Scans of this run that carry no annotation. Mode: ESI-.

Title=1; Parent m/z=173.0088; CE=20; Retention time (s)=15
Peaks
138.675   100

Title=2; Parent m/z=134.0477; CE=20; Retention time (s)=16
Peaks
107.035   100

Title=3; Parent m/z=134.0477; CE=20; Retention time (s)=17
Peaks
106.030   100

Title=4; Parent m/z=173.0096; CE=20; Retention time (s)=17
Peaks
142.996   100

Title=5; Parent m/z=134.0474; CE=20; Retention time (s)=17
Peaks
107.035   100; 127.943   53

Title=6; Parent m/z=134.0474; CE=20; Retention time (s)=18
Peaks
107.043   80; 108.020   100

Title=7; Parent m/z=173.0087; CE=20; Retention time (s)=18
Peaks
112.985   100

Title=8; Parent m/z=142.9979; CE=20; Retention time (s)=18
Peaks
115.001   100; 133.003   94

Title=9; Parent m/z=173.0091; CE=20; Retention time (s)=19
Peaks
164.940   100

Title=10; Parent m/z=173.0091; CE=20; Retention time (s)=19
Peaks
142.599   100

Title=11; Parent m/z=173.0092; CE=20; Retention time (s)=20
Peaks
128.995   100

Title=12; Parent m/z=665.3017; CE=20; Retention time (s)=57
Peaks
113.026   13; 143.109   99; 219.087   9; 320.112   11; 431.661   12; 473.671   11; 489.233   9; 619.298   9;
642.024   11; 665.293   100

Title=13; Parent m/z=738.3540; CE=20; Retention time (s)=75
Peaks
184.981   100; 279.223   68; 493.522   61; 505.264   75; 584.870   64; 624.509   61

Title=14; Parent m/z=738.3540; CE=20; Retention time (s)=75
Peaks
135.258   77; 149.336   77; 179.118   100; 181.694   77; 291.186   100; 467.255   77

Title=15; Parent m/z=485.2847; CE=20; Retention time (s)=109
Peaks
280.115   4; 280.131   2; 421.316   2; 422.324   1; 429.220   1; 461.028   1; 469.259   7; 470.257   6;
471.261   2; 485.286   100

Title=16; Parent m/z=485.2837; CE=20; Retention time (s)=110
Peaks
261.818   1; 280.148   1; 412.482   1; 414.188   1; 421.290   4; 428.230   1; 469.245   14; 469.288   1;
470.257   6; 485.288   100

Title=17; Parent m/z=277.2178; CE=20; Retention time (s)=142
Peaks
107.995   43; 113.061   72; 127.082   40; 150.135   36; 168.832   36; 200.860   57; 203.956   36; 243.847   100;
244.835   47; 275.211   53

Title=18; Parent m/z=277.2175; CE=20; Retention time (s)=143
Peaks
115.050   10; 120.080   9; 127.066   12; 223.868   26; 259.824   8; 277.215   100

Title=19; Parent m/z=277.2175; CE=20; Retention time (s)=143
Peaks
120.064   57; 154.831   57; 170.910   57; 171.975   80; 195.812   67; 205.202   100; 226.856   57; 226.965   60;
230.904   57; 241.090   57

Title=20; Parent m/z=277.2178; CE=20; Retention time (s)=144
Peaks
196.864   13; 207.844   17; 208.862   13; 216.858   23; 219.127   100; 243.836   34; 247.263   13; 259.206   39;
261.837   13; 277.222   62

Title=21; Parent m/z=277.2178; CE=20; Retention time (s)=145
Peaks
163.079   47; 203.175   29; 225.130   19; 277.220   100

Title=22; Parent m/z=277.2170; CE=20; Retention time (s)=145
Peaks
197.816   48; 217.838   36; 243.845   100; 277.214   90

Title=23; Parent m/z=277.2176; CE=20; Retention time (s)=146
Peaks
99.920   30; 99.929   87; 177.050   29; 192.835   30; 243.835   100; 243.891   34

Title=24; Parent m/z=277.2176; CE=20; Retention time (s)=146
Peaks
132.901   16; 160.892   27; 170.903   46; 207.855   16; 225.865   19; 226.049   100; 259.205   15; 261.824   17

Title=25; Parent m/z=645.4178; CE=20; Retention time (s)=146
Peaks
213.000   40; 410.264   47; 526.461   47; 579.947   100

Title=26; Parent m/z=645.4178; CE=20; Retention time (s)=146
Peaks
108.071   79; 150.135   61; 280.995   61; 399.162   61; 436.683   79; 563.622   68; 565.579   100

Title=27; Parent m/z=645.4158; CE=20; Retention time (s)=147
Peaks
169.882   24; 383.748   20; 409.230   100; 541.365   73

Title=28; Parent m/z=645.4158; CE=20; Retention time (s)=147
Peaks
177.225   85; 188.854   100; 397.845   85; 466.175   85; 467.814   85

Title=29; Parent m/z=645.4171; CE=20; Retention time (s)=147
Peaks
139.010   75; 155.879   43; 171.868   52; 205.924   43; 291.876   45; 367.796   58; 405.829   43; 528.649   58;
582.605   52; 627.287   100

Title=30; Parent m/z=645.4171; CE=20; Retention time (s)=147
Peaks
119.018   45; 171.100   87; 265.863   100; 292.070   45; 332.800   87; 340.666   45; 345.011   45; 349.313   45;
353.720   63; 576.076   92

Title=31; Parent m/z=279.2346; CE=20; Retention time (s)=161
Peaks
131.894   10; 145.130   18; 205.069   12; 219.043   11; 225.872   14; 227.859   8; 243.850   15; 245.823   8;
279.236   100

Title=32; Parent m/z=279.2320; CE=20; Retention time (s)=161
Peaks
158.882   9; 178.846   7; 179.831   5; 207.858   16; 226.837   6; 243.841   12; 262.198   6; 279.230   100

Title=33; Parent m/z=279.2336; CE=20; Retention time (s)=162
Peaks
100.943   62; 136.046   62; 205.152   59; 226.969   100; 243.879   62

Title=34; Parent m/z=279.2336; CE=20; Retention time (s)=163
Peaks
138.919   46; 139.044   100; 178.906   97

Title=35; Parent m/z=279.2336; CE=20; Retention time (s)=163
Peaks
160.971   100; 207.861   58; 209.080   82

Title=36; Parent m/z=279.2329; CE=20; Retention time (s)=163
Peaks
174.841   100; 206.204   77

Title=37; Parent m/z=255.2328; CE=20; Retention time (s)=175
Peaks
126.948   20; 152.915   23; 203.815   44; 203.834   51; 203.848   21; 221.842   72; 221.946   23; 230.267   100

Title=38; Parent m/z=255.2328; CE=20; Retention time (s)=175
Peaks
105.975   18; 106.015   13; 110.145   25; 149.907   15; 175.885   13; 230.065   13; 255.231   100

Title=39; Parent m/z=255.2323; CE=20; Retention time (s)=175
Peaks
201.838   100; 220.912   64; 237.229   56

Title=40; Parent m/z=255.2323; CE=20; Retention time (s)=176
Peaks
99.931   45; 137.085   35; 166.878   35; 199.861   41; 201.840   100; 203.836   41; 207.076   86

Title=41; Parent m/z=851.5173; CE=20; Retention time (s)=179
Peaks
206.978   12; 277.204   31; 277.226   100; 278.226   11; 279.237   54; 291.192   75; 292.203   28; 333.244   16;
527.303   12; 586.330   14

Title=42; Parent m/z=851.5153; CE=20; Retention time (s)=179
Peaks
219.133   10; 253.101   16; 277.216   100; 278.226   26; 279.236   42; 291.198   55; 292.200   15; 513.290   9;
767.461   15; 805.505   16

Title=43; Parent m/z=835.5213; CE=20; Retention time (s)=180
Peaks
171.099   7; 253.091   25; 253.109   7; 277.214   100; 277.329   18; 293.175   7; 293.217   54; 294.209   19;
294.231   9; 432.244   8

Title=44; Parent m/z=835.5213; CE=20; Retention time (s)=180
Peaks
235.099   14; 253.095   16; 275.255   28; 277.215   65; 279.234   10; 291.202   23; 293.217   100; 294.225   10;
513.310   44; 789.540   10

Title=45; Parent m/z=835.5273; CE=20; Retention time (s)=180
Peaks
253.096   14; 254.090   9; 275.202   26; 277.219   100; 278.226   23; 291.194   7; 293.213   47; 294.217   12;
513.299   11; 709.435   7

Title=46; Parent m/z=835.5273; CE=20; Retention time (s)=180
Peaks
235.089   16; 253.092   19; 275.211   14; 277.216   100; 278.224   15; 293.210   63; 294.218   16; 319.229   10;
513.299   29; 789.510   11

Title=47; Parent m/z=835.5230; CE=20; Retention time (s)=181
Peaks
235.080   16; 253.094   15; 275.202   19; 277.216   100; 278.221   34; 293.215   63; 295.228   16; 513.302   23;
514.299   36; 835.529   21

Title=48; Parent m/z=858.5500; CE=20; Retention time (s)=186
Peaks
279.232   43; 280.243   4; 347.257   85; 348.261   17; 365.277   22; 366.273   4; 824.547   100; 825.545   57;
826.565   11; 858.558   8

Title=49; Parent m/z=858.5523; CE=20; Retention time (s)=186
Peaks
279.233   45; 280.237   10; 347.260   62; 348.265   21; 365.266   12; 366.269   5; 824.539   100; 825.555   53;
826.553   10; 858.549   11

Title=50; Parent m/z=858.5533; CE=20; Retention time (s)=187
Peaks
279.233   35; 280.231   5; 347.262   56; 348.259   19; 365.269   17; 615.932   4; 810.884   5; 824.541   100;
825.548   50; 826.547   12

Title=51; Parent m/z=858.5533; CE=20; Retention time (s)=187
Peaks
279.232   42; 280.234   7; 347.263   53; 348.267   15; 365.268   12; 824.546   100; 825.548   39; 826.546   16;
827.541   8; 858.546   15

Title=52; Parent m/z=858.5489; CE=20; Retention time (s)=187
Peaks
279.234   56; 347.257   63; 348.254   5; 348.271   10; 365.270   14; 824.550   100; 825.543   49; 826.542   6;
844.490   5; 858.551   10

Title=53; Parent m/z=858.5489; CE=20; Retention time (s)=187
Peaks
279.230   27; 347.261   45; 348.269   11; 365.270   19; 476.275   7; 544.280   5; 824.545   100; 825.543   34;
826.551   10; 858.557   14

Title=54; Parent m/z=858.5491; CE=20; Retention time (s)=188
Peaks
267.197   6; 279.235   38; 280.237   11; 347.260   66; 348.268   10; 365.271   22; 476.276   5; 824.544   100;
825.551   68; 826.532   7

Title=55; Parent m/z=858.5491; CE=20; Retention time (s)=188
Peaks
279.233   37; 347.260   50; 348.269   11; 365.262   17; 365.451   5; 824.544   100; 825.549   45; 826.541   7;
826.591   6; 858.553   11

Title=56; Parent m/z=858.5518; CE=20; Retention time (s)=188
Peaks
279.234   35; 293.210   6; 347.258   43; 348.260   17; 365.267   8; 476.285   8; 824.547   100; 825.547   40;
826.544   11; 858.544   10

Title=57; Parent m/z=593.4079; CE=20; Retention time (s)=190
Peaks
114.102   96; 156.812   71; 162.831   83; 175.858   71; 309.316   100; 386.775   100; 391.198   96; 422.956   71;
463.190   71; 511.153   79

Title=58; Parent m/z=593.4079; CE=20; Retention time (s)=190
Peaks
114.409   43; 126.183   41; 161.493   100; 184.497   41; 267.417   39; 295.216   43

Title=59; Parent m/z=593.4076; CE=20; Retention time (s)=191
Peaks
133.174   100; 271.197   100; 297.931   100; 384.833   100

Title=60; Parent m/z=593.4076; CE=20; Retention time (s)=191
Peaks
189.465   52; 204.973   100; 263.431   52; 293.954   52

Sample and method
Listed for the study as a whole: Arabidopsis thaliana, Oryza sativa, Solanum melongena, blank sample
Instrument: Waters XEVO-G2QTOF
Title: A lipidome atlas in MS-DIAL 4 (Plants study)
Accession: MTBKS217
